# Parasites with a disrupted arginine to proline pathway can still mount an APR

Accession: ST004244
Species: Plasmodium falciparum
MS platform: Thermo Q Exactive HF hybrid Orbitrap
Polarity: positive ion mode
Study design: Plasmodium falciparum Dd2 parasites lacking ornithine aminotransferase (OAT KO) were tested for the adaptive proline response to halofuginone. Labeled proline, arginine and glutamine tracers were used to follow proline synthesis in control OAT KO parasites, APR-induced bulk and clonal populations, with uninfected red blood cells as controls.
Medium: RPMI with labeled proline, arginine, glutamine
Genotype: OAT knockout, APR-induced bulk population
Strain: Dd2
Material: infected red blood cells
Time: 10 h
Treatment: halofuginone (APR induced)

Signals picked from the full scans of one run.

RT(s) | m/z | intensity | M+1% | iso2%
29 | 214.089 | 9.5e7 | 0 | 5
29 | 215.092 | 1.1e7 | 4 | 4
29 | 158.027 | 7.5e6 | 5 | 4
29 | 186.222 | 4.4e6 | 13 | -
30 | 74.096 | 4.6e7 | 5 | -
30 | 102.128 | 3.6e7 | - | -
30 | 74.096 | 4.5e7 | 5 | -
31 | 201.232 | 8.6e6 | 15 | -
31 | 124.087 | 4.4e6 | - | -
31 | 74.096 | 4.3e7 | - | -
32 | 102.128 | 3.8e7 | - | -
32 | 124.087 | 4.1e6 | - | -
32 | 128.143 | 4.1e6 | - | -
32 | 74.096 | 4.9e7 | - | -
32 | 102.128 | 4.5e7 | - | -
33 | 214.090 | 2.8e7 | - | -
33 | 128.143 | 4.2e6 | 10 | -
34 | 124.087 | 4.0e6 | - | -
34 | 201.233 | 1.2e7 | 14 | -
34 | 74.096 | 4.8e7 | 5 | -
34 | 128.143 | 5.1e6 | 9 | -
34 | 171.185 | 4.0e6 | 11 | -
35 | 124.087 | 5.3e6 | - | -
36 | 201.232 | 1.1e7 | 13 | -
36 | 171.185 | 3.9e6 | 10 | -
36 | 102.128 | 4.4e7 | 7 | -
37 | 74.096 | 4.5e7 | 5 | -
37 | 102.128 | 4.1e7 | 7 | -
37 | 124.087 | 5.7e6 | - | -
38 | 74.096 | 4.5e7 | 0 | -
38 | 102.128 | 4.4e7 | 6 | -
39 | 74.096 | 4.3e7 | - | -
39 | 124.087 | 5.8e6 | - | -
40 | 124.087 | 6.2e6 | - | -
41 | 74.096 | 4.1e7 | 5 | -
41 | 102.128 | 3.9e7 | - | -
42 | 124.087 | 6.8e6 | 6 | -
43 | 201.233 | 6.9e6 | - | -
43 | 102.128 | 3.2e7 | 7 | -
44 | 74.096 | 3.9e7 | - | -
44 | 74.096 | 3.6e7 | - | -
45 | 102.128 | 3.5e7 | 0 | -
45 | 124.087 | 6.8e6 | - | -
45 | 74.096 | 3.7e7 | - | -
47 | 74.096 | 3.3e7 | - | -
47 | 102.128 | 3.3e7 | - | -
47 | 74.096 | 3.3e7 | - | -
47 | 102.128 | 3.3e7 | 7 | -
47 | 124.087 | 7.7e6 | - | -
48 | 124.087 | 8.5e6 | - | -
48 | 74.096 | 3.5e7 | - | -
49 | 74.096 | 3.2e7 | - | -
50 | 74.096 | 3.2e7 | - | -
50 | 102.128 | 3.1e7 | - | -
51 | 124.087 | 9.2e6 | - | -
52 | 74.096 | 2.8e7 | - | -
53 | 74.096 | 2.7e7 | 0 | -
54 | 124.087 | 1.0e7 | 7 | -
55 | 74.096 | 2.7e7 | - | -
55 | 74.096 | 2.5e7 | 0 | -
56 | 74.096 | 2.4e7 | 0 | -
60 | 102.128 | 2.1e7 | - | -
60 | 124.087 | 1.3e7 | - | -
60 | 74.096 | 2.2e7 | - | -
61 | 102.128 | 2.1e7 | - | -
61 | 74.096 | 2.1e7 | - | -
62 | 102.128 | 2.1e7 | 0 | -
63 | 102.128 | 1.6e7 | - | -
64 | 102.128 | 1.8e7 | - | -
64 | 124.087 | 1.4e7 | - | -
64 | 102.128 | 1.8e7 | - | -
65 | 74.096 | 1.8e7 | - | -
65 | 102.128 | 1.8e7 | - | -
66 | 74.096 | 1.7e7 | - | -
66 | 124.087 | 1.5e7 | 0 | -
68 | 124.087 | 1.5e7 | - | -
69 | 102.128 | 1.5e7 | - | -
69 | 296.045 | 6.8e6 | 5 | -
69 | 74.096 | 1.4e7 | - | -
70 | 102.128 | 1.6e7 | 6 | -
72 | 124.087 | 1.6e7 | - | -
73 | 74.096 | 1.2e7 | - | -
73 | 214.089 | 1.4e7 | 0 | 5
74 | 124.087 | 1.6e7 | 7 | -
74 | 102.128 | 1.3e7 | - | -
74 | 74.096 | 1.1e7 | - | -
74 | 102.128 | 1.4e7 | - | -
75 | 74.096 | 9.9e6 | - | -
77 | 124.087 | 1.8e7 | - | -
77 | 102.128 | 1.2e7 | - | -
77 | 74.096 | 9.2e6 | - | -
77 | 102.128 | 1.2e7 | - | -
78 | 102.128 | 1.1e7 | - | -
79 | 74.096 | 7.2e6 | - | -
79 | 124.087 | 1.9e7 | - | -
80 | 74.096 | 8.5e6 | 4 | -
80 | 102.128 | 1.1e7 | - | -
81 | 124.087 | 2.0e7 | - | -
82 | 74.096 | 6.4e6 | - | -
82 | 124.087 | 2.0e7 | 7 | -
82 | 102.128 | 1.0e7 | - | -
82 | 74.096 | 6.4e6 | - | -
83 | 102.128 | 9.8e6 | - | -
83 | 198.185 | 3.9e6 | - | -
83 | 102.128 | 8.8e6 | - | -
84 | 102.128 | 9.0e6 | - | -
84 | 124.087 | 2.1e7 | - | -
85 | 74.096 | 5.4e6 | - | -
85 | 102.128 | 7.8e6 | - | -
85 | 74.096 | 5.0e6 | - | -
88 | 124.087 | 2.2e7 | - | -
88 | 74.096 | 4.6e6 | - | -
89 | 74.096 | 4.4e6 | - | -
89 | 102.128 | 7.1e6 | - | -
90 | 124.087 | 2.3e7 | 7 | -
91 | 102.128 | 6.8e6 | - | -
92 | 124.087 | 2.5e7 | - | -
92 | 198.185 | 4.2e6 | 13 | -
93 | 102.128 | 5.3e6 | - | -
95 | 124.087 | 2.3e7 | 7 | -
95 | 102.128 | 4.3e6 | 7 | -
97 | 124.087 | 2.2e7 | - | -
103 | 214.089 | 1.1e7 | - | -
104 | 654.331 | 2.5e7 | 36 | 8
104 | 124.087 | 2.2e7 | 0 | -
104 | 637.304 | 1.5e7 | 37 | 7
104 | 518.368 | 1.4e7 | 31 | 5
104 | 391.283 | 6.4e6 | 28 | 3
105 | 124.087 | 2.2e7 | - | -
106 | 420.331 | 4.7e6 | 24 | 3
106 | 149.023 | 4.0e6 | 8 | -
109 | 685.623 | 1.2e7 | 51 | 11
109 | 124.087 | 2.2e7 | - | -
111 | 214.090 | 1.1e7 | - | -
111 | 369.351 | 2.6e7 | 30 | 4
115 | 701.618 | 3.1e7 | 49 | 13
115 | 124.087 | 2.4e7 | - | -
115 | 534.254 | 7.0e6 | 27 | 5
115 | 648.628 | 5.4e6 | 48 | 7
115 | 267.172 | 4.2e6 | 13 | -
116 | 362.180 | 1.1e7 | 17 | 2
116 | 345.154 | 4.8e6 | 17 | -
118 | 399.250 | 5.6e6 | 21 | 2
118 | 665.655 | 4.6e6 | 45 | 11
119 | 415.211 | 1.6e8 | 27 | 4
119 | 432.237 | 8.9e7 | 27 | 4
119 | 460.269 | 4.9e7 | 29 | 4
119 | 135.080 | 5.0e6 | 11 | -
119 | 119.086 | 2.2e7 | 10 | -
119 | 281.138 | 7.8e6 | 18 | 1
119 | 437.193 | 5.8e6 | 25 | 4
119 | 124.087 | 2.2e7 | - | -
120 | 338.341 | 7.3e6 | 22 | 3
120 | 135.080 | 4.8e6 | - | -
120 | 198.185 | 4.4e6 | - | -
120 | 214.090 | 1.5e7 | - | -
120 | 119.086 | 1.1e7 | - | -
121 | 124.087 | 2.4e7 | - | -
121 | 387.192 | 9.2e6 | 21 | 2
123 | 265.003 | 9.2e7 | 3 | -
123 | 124.087 | 2.5e7 | - | -
123 | 279.019 | 8.7e6 | 5 | -
123 | 310.061 | 6.0e6 | 6 | -
124 | 158.154 | 6.3e6 | 9 | -
125 | 124.087 | 2.6e7 | - | -
125 | 681.649 | 1.3e7 | 46 | 11
126 | 198.185 | 8.2e6 | 13 | 6
126 | 199.181 | 4.1e6 | 12 | -
126 | 355.063 | 2.7e7 | 21 | 5
126 | 228.196 | 7.0e6 | 14 | -
126 | 300.289 | 5.2e6 | 17 | -
128 | 124.087 | 1.5e7 | - | -
129 | 214.090 | 2.2e7 | - | -
130 | 186.222 | 7.5e6 | 14 | -
130 | 124.087 | 1.7e7 | - | -
133 | 124.087 | 1.8e7 | - | -
135 | 124.087 | 1.9e7 | - | -
136 | 198.185 | 4.0e6 | - | -
138 | 214.090 | 1.2e7 | - | -
139 | 124.087 | 2.3e7 | 7 | -
141 | 124.087 | 2.4e7 | 7 | -
141 | 198.185 | 4.2e6 | - | -
142 | 214.090 | 1.3e7 | - | -
142 | 124.087 | 2.5e7 | - | -
142 | 198.185 | 4.2e6 | - | -
144 | 124.087 | 2.6e7 | - | -
145 | 214.090 | 1.3e7 | 0 | -
146 | 124.087 | 2.8e7 | 7 | -
149 | 124.087 | 3.0e7 | 7 | -
151 | 228.196 | 6.8e6 | 14 | 1
151 | 198.185 | 1.1e7 | 13 | 1
152 | 124.087 | 2.5e7 | - | -
158 | 124.087 | 2.7e7 | 7 | -
159 | 171.149 | 5.3e6 | - | -
160 | 214.090 | 1.2e7 | - | -
161 | 214.090 | 1.3e7 | - | -
161 | 124.087 | 2.7e7 | - | -
164 | 198.185 | 3.9e6 | - | -
165 | 124.087 | 2.6e7 | 0 | -
167 | 616.175 | 4.0e6 | 39 | 8
167 | 124.087 | 2.6e7 | - | -
168 | 198.185 | 4.0e6 | - | -
168 | 124.087 | 2.7e7 | 7 | -
170 | 214.090 | 1.0e7 | 0 | -
171 | 214.090 | 1.3e7 | 0 | -
171 | 124.087 | 2.6e7 | - | -
173 | 124.087 | 2.7e7 | - | -
174 | 355.063 | 1.2e7 | 20 | 5
174 | 124.087 | 2.6e7 | - | -
174 | 198.185 | 4.1e6 | - | -
175 | 198.185 | 4.1e6 | - | -
177 | 124.087 | 2.8e7 | - | -
180 | 124.087 | 2.8e7 | 6 | -
180 | 198.185 | 4.0e6 | - | -
180 | 250.987 | 3.9e6 | 2 | -
181 | 214.089 | 1.4e7 | - | -
183 | 198.185 | 4.0e6 | - | -
183 | 124.087 | 2.7e7 | - | -
186 | 267.097 | 6.6e6 | 13 | 1
186 | 198.185 | 4.2e6 | - | -
187 | 124.087 | 2.7e7 | - | -
191 | 124.087 | 2.7e7 | - | -
192 | 186.222 | 5.2e6 | 12 | -
192 | 124.087 | 2.5e7 | 7 | -
193 | 214.090 | 1.3e7 | - | -
194 | 214.090 | 1.4e7 | - | -
195 | 124.087 | 2.6e7 | - | -
198 | 186.222 | 4.0e6 | 12 | 1
199 | 124.087 | 2.4e7 | - | -
199 | 672.179 | 4.9e6 | - | -
202 | 652.152 | 9.5e6 | - | -
202 | 616.175 | 4.8e7 | 41 | 8
202 | 669.179 | 4.1e7 | 40 | 30
202 | 124.087 | 2.5e7 | - | -
205 | 214.089 | 1.4e7 | - | -
206 | 124.087 | 2.5e7 | 6 | -
207 | 124.087 | 2.5e7 | - | -
207 | 186.222 | 5.3e6 | - | -
209 | 214.090 | 1.5e7 | 0 | 5
209 | 214.090 | 1.3e7 | - | -
210 | 124.087 | 1.8e7 | 6 | -
211 | 114.091 | 5.9e6 | 7 | -
213 | 114.091 | 1.2e7 | - | -
214 | 214.090 | 1.3e7 | - | -
215 | 124.087 | 1.0e7 | - | -
216 | 114.091 | 4.1e7 | - | -
219 | 124.087 | 1.2e7 | - | -
220 | 114.091 | 5.5e7 | 7 | -
221 | 124.087 | 1.7e7 | - | -
222 | 114.091 | 4.6e7 | 7 | -
222 | 214.090 | 1.2e7 | 0 | -
222 | 114.092 | 4.3e7 | - | -
224 | 114.091 | 3.9e7 | 7 | -
225 | 124.087 | 2.0e7 | 6 | -
225 | 214.090 | 1.3e7 | - | -
226 | 124.087 | 2.3e7 | - | -
227 | 214.090 | 1.1e7 | - | -
227 | 186.222 | 8.5e6 | - | -
227 | 114.091 | 2.8e7 | - | -
228 | 214.089 | 1.2e7 | 0 | -
229 | 124.087 | 2.2e7 | - | -
230 | 214.090 | 1.4e7 | - | -
230 | 114.091 | 1.3e7 | - | -
230 | 124.087 | 2.3e7 | - | -
231 | 214.089 | 1.2e7 | - | -
231 | 114.091 | 9.2e6 | - | -
232 | 124.087 | 2.3e7 | 7 | -
234 | 123.056 | 7.7e6 | - | -
234 | 124.087 | 2.4e7 | - | -
236 | 123.056 | 1.1e7 | 7 | -
237 | 214.090 | 1.4e7 | - | -
241 | 124.087 | 2.2e7 | - | -
242 | 124.087 | 2.2e7 | 6 | -
243 | 214.090 | 1.4e7 | - | -
244 | 186.222 | 1.4e7 | 13 | -
245 | 124.087 | 2.1e7 | - | -
246 | 214.090 | 1.4e7 | 0 | -
248 | 186.222 | 1.4e7 | - | -
249 | 124.087 | 2.1e7 | - | -
250 | 214.090 | 1.3e7 | - | -
251 | 214.090 | 1.5e7 | - | -
251 | 124.087 | 2.1e7 | - | -
253 | 124.087 | 2.0e7 | - | -
255 | 124.087 | 2.0e7 | - | -
257 | 214.090 | 1.7e7 | 0 | -
259 | 124.087 | 1.9e7 | 0 | -
259 | 124.087 | 1.9e7 | 0 | -
262 | 214.090 | 1.7e7 | 0 | -
264 | 186.222 | 3.1e7 | - | -
264 | 124.087 | 1.9e7 | - | -
266 | 186.222 | 3.4e7 | - | -
266 | 124.087 | 1.9e7 | - | -
268 | 124.087 | 1.7e7 | - | -
269 | 186.222 | 3.5e7 | - | -
270 | 214.089 | 2.5e7 | 0 | 4
271 | 124.087 | 1.7e7 | 7 | -
278 | 124.087 | 1.4e7 | 6 | -
279 | 288.289 | 1.2e7 | - | -
280 | 124.087 | 1.3e7 | - | -
282 | 214.089 | 2.8e7 | - | -
284 | 124.087 | 1.0e7 | - | -
285 | 130.159 | 4.5e6 | - | -
287 | 326.377 | 2.6e7 | 24 | 3
288 | 360.362 | 4.6e6 | 26 | 4
288 | 187.225 | 1.5e7 | - | -
288 | 130.159 | 5.1e6 | - | -
289 | 332.330 | 7.0e7 | 24 | 3
290 | 124.087 | 8.0e6 | - | -
291 | 130.159 | 5.5e6 | - | -
291 | 304.299 | 7.0e7 | 23 | 2
292 | 186.221 | 1.7e8 | - | -
293 | 186.221 | 2.2e8 | 13 | 1
293 | 130.159 | 8.7e6 | - | -
293 | 346.310 | 4.9e6 | 22 | 3
295 | 316.320 | 1.4e7 | 22 | -
296 | 288.289 | 5.1e7 | 19 | 1
297 | 130.159 | 9.9e6 | 0 | -
298 | 137.046 | 5.2e6 | - | -
300 | 137.046 | 1.8e7 | - | -
300 | 137.046 | 2.8e7 | 6 | -
301 | 124.087 | 4.4e6 | - | -
302 | 124.087 | 4.3e6 | - | -
303 | 137.046 | 2.9e7 | 0 | -
304 | 137.046 | 1.9e7 | - | -
307 | 214.090 | 1.8e7 | - | -
310 | 124.087 | 6.7e6 | - | -
310 | 214.089 | 1.9e7 | - | -
311 | 124.087 | 7.0e6 | - | -
313 | 577.518 | 2.9e7 | 42 | 9
313 | 603.534 | 2.7e7 | 43 | -
313 | 601.519 | 1.4e7 | 42 | -
313 | 605.551 | 9.5e6 | 47 | 11
313 | 599.503 | 6.1e6 | 42 | -
313 | 792.574 | 5.4e6 | 42 | -
314 | 575.503 | 1.0e7 | 42 | -
314 | 766.558 | 5.9e6 | 44 | -
315 | 214.090 | 2.2e7 | - | -
317 | 214.090 | 2.1e7 | - | -
317 | 124.087 | 4.9e6 | - | -
319 | 124.087 | 4.8e6 | - | -
319 | 124.087 | 4.5e6 | - | -
320 | 214.090 | 1.9e7 | - | -
324 | 124.087 | 4.5e6 | - | -
324 | 214.090 | 2.2e7 | - | -
327 | 124.087 | 4.3e6 | - | -
328 | 124.087 | 4.4e6 | - | -
331 | 214.089 | 2.2e7 | - | -
334 | 152.057 | 1.0e7 | 5 | -
334 | 214.089 | 2.2e7 | - | -
335 | 750.541 | 4.0e6 | 51 | -
335 | 152.057 | 2.3e7 | 5 | -
335 | 752.557 | 1.1e7 | 49 | 11
337 | 768.552 | 7.8e6 | 49 | 11
339 | 764.521 | 3.9e6 | 46 | -
339 | 766.536 | 8.8e6 | 48 | -
339 | 740.521 | 1.3e7 | 46 | -
339 | 738.506 | 5.4e6 | 46 | -
341 | 214.089 | 2.1e7 | - | -
341 | 744.552 | 1.4e7 | 46 | -
341 | 742.537 | 9.3e6 | 47 | -
341 | 746.568 | 6.0e6 | 47 | 11
343 | 718.536 | 2.3e7 | 43 | 11
343 | 214.089 | 1.8e7 | - | -
344 | 716.521 | 1.4e7 | 44 | -
344 | 714.506 | 7.0e6 | 43 | -
346 | 690.505 | 5.1e6 | 40 | -
349 | 214.089 | 1.9e7 | - | -
351 | 214.090 | 2.0e7 | - | -
353 | 316.320 | 6.4e6 | 20 | 2
354 | 198.185 | 4.0e6 | - | -
355 | 214.090 | 2.0e7 | - | -
357 | 198.185 | 4.1e6 | - | -
357 | 288.289 | 3.2e7 | 19 | 1
358 | 130.159 | 7.6e6 | - | -
361 | 130.159 | 3.5e7 | 10 | -
361 | 186.222 | 5.9e7 | 13 | -
361 | 130.159 | 3.8e7 | 8 | -
362 | 214.089 | 2.3e7 | - | -
363 | 187.225 | 6.4e6 | 0 | -
363 | 316.320 | 5.3e6 | 20 | -
363 | 198.185 | 4.1e6 | - | -
365 | 198.185 | 4.2e6 | - | -
366 | 112.051 | 4.5e6 | 5 | -
366 | 198.185 | 4.1e6 | 15 | -
368 | 288.289 | 2.2e7 | 19 | 2
368 | 530.287 | 4.7e6 | 28 | 4
370 | 198.185 | 4.1e6 | - | -
370 | 214.089 | 2.1e7 | 0 | -
372 | 112.051 | 5.6e6 | 4 | -
373 | 130.159 | 5.0e6 | 0 | 1
373 | 130.159 | 5.9e6 | 10 | 1
376 | 198.185 | 4.0e6 | - | -
378 | 186.222 | 1.7e7 | - | -
378 | 198.185 | 4.1e6 | - | -
385 | 198.185 | 4.1e6 | 14 | 1
395 | 198.185 | 4.0e6 | 13 | 1
397 | 124.087 | 4.6e6 | 7 | -
397 | 195.036 | 4.4e6 | 6 | 1
399 | 186.222 | 1.1e7 | - | -
403 | 782.567 | 3.6e7 | 47 | -
